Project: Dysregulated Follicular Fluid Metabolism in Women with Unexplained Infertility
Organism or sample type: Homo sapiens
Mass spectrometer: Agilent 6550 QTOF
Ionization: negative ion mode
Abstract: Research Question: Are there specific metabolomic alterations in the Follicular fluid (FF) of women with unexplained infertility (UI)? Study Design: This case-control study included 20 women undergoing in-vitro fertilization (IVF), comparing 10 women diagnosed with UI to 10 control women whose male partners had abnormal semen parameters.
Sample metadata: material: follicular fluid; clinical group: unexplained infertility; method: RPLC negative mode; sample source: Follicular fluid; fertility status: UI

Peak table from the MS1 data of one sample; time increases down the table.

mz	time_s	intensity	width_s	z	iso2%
202.9907	721	1.7e3	19	-	-
683.0111	721	1.5e3	27	-	-
222.9937	721	1.5e3	22	-	-
615.0051	721	1.5e3	26	-	-
761.0112	721	1.4e3	20	-	-
779.0133	721	1.3e3	23	-	-
912.6428	725	2.4e3	59	1	-
314.9841	725	2.2e3	53	-	-
286.9864	725	2.0e3	52	-	-
922.6752	725	2.0e3	28	-	-
392.9909	725	2.0e3	40	-	-
886.6282	725	1.8e3	21	-	-
737.0030	725	1.5e3	20	-	-
887.0106	725	1.3e3	16	-	-
809.6028	730	3.3e3	38	-	-
588.3213	730	2.3e3	62	-	-
420.9973	730	1.5e3	49	-	-
769.0059	730	1.4e3	28	-	-
976.7273	734	4.1e3	26	1	-
978.7392	734	3.5e3	22	-	-
783.6254	734	2.7e3	37	1	-
952.7238	734	2.0e3	18	-	-
938.7426	738	5.9e3	31	1	-
974.7423	738	2.8e3	26	-	-
925.6498	738	2.8e3	35	-	-
980.7530	738	2.8e3	22	-	-
889.5971	738	2.4e3	31	-	-
575.4628	738	2.1e3	26	-	-
915.6200	743	3.6e3	49	1	-
871.6694	743	3.0e3	40	-	-
643.2339	743	2.3e3	35	-	-
745.5206	743	2.1e3	40	-	-
218.0255	743	1.6e3	26	-	-
595.4850	747	2.5e3	44	-	-
629.5480	747	2.2e3	22	-	-
559.4625	747	1.8e3	22	-	-
785.6430	751	5.0e3	54	1	-
862.6526	751	3.5e3	31	-	-
483.2805	751	2.6e3	40	-	-
593.4689	751	2.4e3	40	-	-
